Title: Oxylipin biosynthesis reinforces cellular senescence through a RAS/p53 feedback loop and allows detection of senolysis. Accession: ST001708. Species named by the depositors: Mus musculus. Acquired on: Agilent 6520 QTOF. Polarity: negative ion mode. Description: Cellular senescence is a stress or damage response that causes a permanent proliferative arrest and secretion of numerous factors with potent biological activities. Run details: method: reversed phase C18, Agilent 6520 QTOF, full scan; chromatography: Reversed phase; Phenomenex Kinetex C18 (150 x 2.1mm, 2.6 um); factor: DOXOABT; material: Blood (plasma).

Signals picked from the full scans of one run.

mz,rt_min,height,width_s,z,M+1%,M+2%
748.387,29.40,1.3e4,200,-,-,-
768.380,29.40,1.1e4,333,-,-,-
679.578,29.40,5.1e3,31,-,-,-
905.715,29.40,3.9e3,100,-,-,-
663.592,29.40,3.4e3,111,1,51,-
577.524,29.44,6.3e3,61,1,45,-
738.346,29.45,4.3e4,330,-,-,-
647.608,29.47,8.4e3,256,-,-,-
766.377,29.50,8.1e4,339,-,-,-
739.350,29.50,1.6e4,330,-,-,-
873.720,29.50,4.5e3,108,-,-,-
157.088,29.52,3.9e3,13,-,-,-
112.986,29.54,6.8e5,579,-,-,-
117.056,29.54,1.8e4,379,-,-,-
494.265,29.54,1.2e4,182,-,-,-
139.075,29.54,5.4e3,41,-,-,-
110.988,29.54,3.9e3,27,-,-,-
493.452,29.54,3.4e3,39,-,-,-
822.439,29.55,4.7e4,327,-,-,-
821.670,29.55,3.6e3,39,-,-,-
708.626,29.55,3.5e3,55,-,-,-
183.174,29.57,1.3e4,364,-,-,-
297.239,29.59,4.1e3,16,-,-,-
155.104,29.59,4.0e3,203,-,-,-
711.319,29.60,1.0e4,212,-,-,-
697.560,29.60,6.2e3,38,-,-,-
805.652,29.60,3.5e3,15,-,-,-
767.570,29.60,3.4e3,29,-,-,-
103.040,29.62,8.5e3,369,-,-,-
367.356,29.62,6.4e3,126,1,33,-
451.439,29.62,4.1e3,56,-,-,-
465.446,29.64,5.0e3,40,-,-,-
794.408,29.65,1.0e5,327,-,-,-
505.367,29.65,8.1e3,52,1,33,-
740.350,29.65,5.7e3,333,-,-,-
213.148,29.65,4.8e3,94,-,-,-
865.651,29.65,3.4e3,21,-,-,-
479.443,29.69,3.9e3,30,1,43,-
823.444,29.70,2.1e4,324,-,-,-
791.675,29.70,4.6e3,32,-,-,-
661.593,29.70,4.6e3,15,-,-,-
873.703,29.70,4.3e3,42,-,-,-
682.573,29.70,4.0e3,270,-,-,-
877.720,29.70,3.6e3,12,-,-,-
819.659,29.70,3.5e3,12,-,-,-
748.635,29.70,3.4e3,9,-,-,-
169.086,29.72,4.7e3,45,-,-,-
297.243,29.72,4.4e3,100,-,-,-
633.590,29.74,3.6e3,47,-,-,-
657.557,29.75,2.9e4,205,-,-,-
647.591,29.75,4.2e3,21,-,-,-
919.741,29.75,3.4e3,53,-,-,-
803.619,29.77,3.9e3,10,-,-,-
791.677,29.77,3.4e3,8,-,-,-
701.566,29.79,4.8e3,101,-,-,-
824.444,29.81,7.5e3,327,-,-,-
642.565,29.81,5.6e3,194,-,-,-
791.662,29.81,3.8e3,10,-,-,-
805.663,29.81,3.7e3,15,-,-,-
221.152,29.82,3.4e3,24,-,-,-
139.075,29.84,5.8e3,117,-,-,-
563.342,29.86,2.8e4,144,-,-,-
935.578,29.86,6.3e3,167,-,-,-
663.601,29.86,4.9e3,32,-,-,-
229.177,29.86,4.5e3,102,-,-,-
875.708,29.86,4.4e3,58,-,-,-
907.715,29.86,3.7e3,32,-,-,-
832.486,29.86,3.5e3,30,-,-,-
735.593,29.86,3.4e3,11,-,-,-
648.613,29.87,4.0e3,260,-,-,-
213.143,29.87,3.6e3,33,-,-,-
591.537,29.89,5.1e3,33,-,-,-
491.362,29.91,4.1e3,91,-,-,-
649.580,29.91,3.8e3,15,-,-,-
693.597,29.91,3.8e3,7,-,-,-
723.572,29.91,3.6e3,12,-,-,-
465.453,29.94,4.5e3,77,-,-,-
747.633,29.96,1.0e4,213,-,-,-
669.540,29.96,3.8e3,9,-,-,-
891.737,29.96,3.8e3,58,-,-,-
935.744,29.96,3.4e3,90,-,-,-
721.607,29.96,3.4e3,23,-,-,-
747.639,29.97,7.9e3,18,-,-,-
339.309,29.99,3.9e3,13,-,-,-
325.304,30.02,7.6e3,12,-,-,-
223.029,30.02,4.4e3,40,-,-,-
761.674,30.04,4.0e3,93,-,-,-
775.668,30.04,3.5e3,67,-,-,-
157.087,30.04,3.5e3,12,-,-,-
711.449,30.06,8.3e3,39,-,-,-
793.649,30.06,4.1e3,24,-,-,-
693.587,30.06,3.9e3,8,-,-,-
111.044,30.07,6.1e3,361,-,-,-
1051.253,30.07,4.7e3,53,1,46,-
577.531,30.07,4.2e3,60,-,-,-
675.612,30.07,3.4e3,30,-,-,-
409.388,30.09,3.6e3,9,-,-,-
473.385,30.11,8.5e4,41,-,-,-
773.634,30.11,2.5e4,17,-,-,-
752.328,30.11,7.7e3,67,-,-,-
905.717,30.11,4.0e3,20,-,-,-
712.452,30.11,4.0e3,33,-,-,-
693.599,30.11,3.4e3,9,-,-,-
474.388,30.16,2.7e4,55,1,23,-
804.450,30.16,1.3e4,277,-,-,-
776.638,30.16,4.1e3,17,-,-,-
493.264,30.19,2.3e4,9,-,-,-
646.613,30.19,1.0e4,237,-,-,-
491.327,30.19,8.6e3,229,-,-,-
129.056,30.19,8.3e3,158,-,-,-
185.190,30.21,8.6e3,236,-,-,-
697.558,30.21,6.0e3,9,-,-,-
847.683,30.21,4.5e3,52,-,-,-
229.176,30.21,4.2e3,20,-,-,-
679.589,30.21,4.2e3,18,1,38,-
677.584,30.21,4.0e3,55,-,-,-
791.659,30.21,3.9e3,18,-,-,-
803.611,30.23,5.0e3,26,-,-,-
495.266,30.24,4.8e3,152,-,-,-
97.030,30.24,4.8e3,358,-,-,-
339.317,30.24,3.9e3,18,-,-,-
851.477,30.26,1.3e4,318,-,-,-
325.310,30.26,8.6e3,12,-,-,-
1135.713,30.26,8.0e3,51,-,-,-
199.167,30.26,4.8e3,11,-,-,-
793.658,30.26,3.8e3,7,-,-,-
695.585,30.26,3.5e3,12,-,-,-
465.459,30.29,4.6e3,12,-,-,-
137.060,30.29,3.5e3,312,-,-,-
774.636,30.31,1.6e4,60,-,-,-
1136.716,30.31,6.1e3,49,1,47,-
857.618,30.31,5.0e3,293,-,-,-
777.653,30.31,4.7e3,66,-,-,-
533.390,30.31,3.9e3,42,-,-,-
807.666,30.31,3.9e3,19,-,-,-
99.081,30.34,8.4e3,403,-,-,-
663.614,30.36,7.4e3,77,-,-,-
565.348,30.36,6.8e3,49,-,-,-
669.549,30.36,4.5e3,36,-,-,-
680.604,30.36,4.0e3,19,-,-,-
634.611,30.38,5.4e3,276,-,-,-
591.534,30.39,3.6e3,5,-,-,-
795.412,30.41,4.1e4,330,-,-,-
213.147,30.41,4.2e3,29,-,-,-
877.715,30.41,3.8e3,38,-,-,-
677.579,30.41,3.6e3,12,-,-,-
919.726,30.41,3.4e3,33,-,-,-
381.368,30.46,6.4e3,65,1,31,-
697.558,30.46,5.8e3,94,-,-,-
665.591,30.46,3.8e3,40,-,-,-
451.442,30.46,3.6e3,11,-,-,-
749.607,30.46,3.6e3,18,-,-,-
805.651,30.48,3.7e3,44,1,63,-
325.309,30.50,8.4e3,42,-,-,-
579.523,30.50,4.2e3,30,1,42,-
730.598,30.50,4.2e3,18,-,-,-
703.591,30.51,1.4e4,247,-,-,-
706.632,30.51,1.1e4,87,-,-,-
776.643,30.51,4.9e3,104,-,-,-
769.392,30.51,3.4e3,76,-,-,-
257.171,30.53,4.3e3,16,-,-,-
425.348,30.53,3.4e3,18,-,-,-
297.241,30.55,3.9e3,25,-,-,-
186.104,30.56,5.1e3,111,-,-,-
679.577,30.56,5.0e3,15,-,-,-
465.454,30.56,4.2e3,63,-,-,-
847.693,30.56,4.0e3,12,-,-,-
520.910,30.56,3.6e3,85,-,-,-
1034.990,30.58,6.0e4,15,-,-,-
169.086,30.58,4.8e3,64,-,-,-
729.596,30.60,1.2e4,67,-,-,-
591.542,30.60,3.5e3,17,-,-,-
661.613,30.61,2.5e4,56,1,48,-
226.978,30.61,1.1e4,133,-,-,-
934.566,30.61,1.1e4,309,-,-,-
749.392,30.61,5.9e3,333,-,-,-
705.589,30.61,4.7e3,42,-,-,-
807.653,30.61,3.7e3,13,-,-,-
451.438,30.61,3.5e3,20,-,-,-
649.595,30.63,3.5e3,8,-,-,-
75.009,30.65,6.4e3,385,-,-,-
681.570,30.66,8.4e3,56,-,-,-
906.539,30.66,7.5e3,215,-,-,-
654.253,30.66,5.4e3,61,-,-,-
763.652,30.66,4.2e3,12,1,43,-
95.050,30.68,3.7e3,355,-,-,-
339.324,30.68,3.7e3,12,-,-,-
664.293,30.71,2.1e4,61,1,34,-
852.477,30.71,4.8e3,145,-,-,-
791.674,30.71,4.3e3,52,-,-,-
873.708,30.71,4.1e3,39,-,-,-
761.654,30.71,3.7e3,12,-,-,-
677.584,30.71,3.7e3,15,-,-,-
125.059,30.73,3.8e3,342,-,-,-
139.039,30.73,3.4e3,236,-,-,-
157.086,30.75,3.9e3,55,-,-,-
777.673,30.75,3.4e3,70,-,-,-
773.634,30.77,2.6e4,83,-,-,-
656.427,30.77,5.2e3,48,-,-,-
649.602,30.78,3.7e3,45,-,-,-
